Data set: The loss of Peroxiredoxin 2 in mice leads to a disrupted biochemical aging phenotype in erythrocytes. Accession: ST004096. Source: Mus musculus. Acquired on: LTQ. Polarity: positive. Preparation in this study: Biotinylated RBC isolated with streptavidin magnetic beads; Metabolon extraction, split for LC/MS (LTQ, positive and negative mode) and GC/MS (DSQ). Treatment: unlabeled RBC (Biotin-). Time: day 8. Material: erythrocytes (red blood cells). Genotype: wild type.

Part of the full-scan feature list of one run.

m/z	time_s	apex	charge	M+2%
510.2	320	2.9e4	-	-
799.4	320	2.5e4	-	-
624.5	320	2.0e4	-	-
524.6	320	1.9e4	-	-
383.3	321	6.8e4	-	-
244.1	321	5.5e4	-	-
766.4	321	4.9e4	-	-
245.3	321	4.8e4	-	-
511.3	321	4.4e4	-	-
241.2	321	3.4e4	-	-
857.2	321	2.8e4	-	-
822.2	321	2.6e4	-	-
773.6	321	2.3e4	-	-
662.3	321	2.0e4	-	-
176.1	321	1.7e4	-	-
192.1	321	1.6e4	-	-
534.6	321	1.3e4	-	-
425.3	321	7.1e4	-	-
505.5	321	5.1e4	-	-
716.2	321	5.0e4	-	-
790.2	321	3.7e4	-	-
124.1	321	3.6e4	-	-
233.3	321	3.0e4	-	-
818.5	321	3.0e4	-	-
809.3	321	2.8e4	-	-
704.7	321	2.4e4	-	-
776.7	321	2.3e4	-	-
666.2	321	2.3e4	-	-
753.2	321	2.0e4	-	-
588.1	321	1.8e4	-	-
461.3	322	3.9e4	-	-
462.1	322	3.4e4	-	-
778.5	322	3.3e4	-	-
404.2	322	3.2e4	-	-
650.2	322	2.7e4	-	-
888.2	322	2.6e4	-	-
904.1	322	2.5e4	-	-
729.0	322	2.5e4	-	-
736.8	322	2.4e4	-	-
641.0	322	2.2e4	-	-
686.9	322	1.6e4	-	-
385.3	322	7.6e4	-	-
834.6	322	7.3e4	-	-
379.3	322	6.5e4	-	-
358.2	322	6.4e4	-	-
476.2	322	5.8e4	-	-
289.2	322	5.2e4	-	-
785.4	322	4.1e4	-	-
388.2	322	4.1e4	-	-
839.6	322	3.9e4	-	-
824.6	322	3.8e4	-	-
320.1	322	3.5e4	-	-
827.9	322	3.5e4	-	-
270.2	322	3.4e4	-	-
780.4	322	3.3e4	-	-
759.4	322	3.1e4	-	-
232.1	322	2.8e4	-	-
833.5	322	2.6e4	-	-
104.2	322	2.5e4	-	-
739.4	322	2.4e4	-	-
248.1	322	2.3e4	-	-
710.8	322	2.2e4	-	-
698.1	322	2.1e4	-	-
623.6	322	1.9e4	-	-
680.1	322	1.6e4	-	-
592.5	322	1.6e4	-	-
500.1	322	8.4e4	1	-
382.2	322	8.3e4	-	-
309.3	322	6.6e4	-	-
386.2	322	6.1e4	-	-
785.6	322	5.6e4	-	-
767.3	322	3.7e4	-	-
765.0	322	3.2e4	-	-
123.2	322	3.1e4	-	-
735.7	322	2.7e4	-	-
457.4	322	2.6e4	-	-
819.1	322	2.6e4	-	-
802.6	322	2.5e4	-	-
664.4	322	2.5e4	-	-
845.6	322	2.4e4	-	-
688.6	322	2.3e4	-	-
343.3	323	7.1e4	-	-
271.2	323	6.9e4	-	-
287.1	323	6.5e4	-	-
519.5	323	6.1e4	-	-
463.3	323	4.4e4	-	-
787.7	323	4.3e4	-	-
724.7	323	3.1e4	-	-
902.4	323	2.9e4	-	-
649.6	323	2.8e4	-	-
660.6	323	2.2e4	-	-
576.3	323	2.1e4	-	-
518.3	323	1.8e4	-	-
670.0	323	1.7e4	-	-
440.2	323	5.8e4	-	-
299.3	323	5.1e4	-	-
239.2	323	4.4e4	-	-
493.5	323	4.4e4	-	-
761.9	323	3.6e4	-	-
734.3	323	3.4e4	-	-
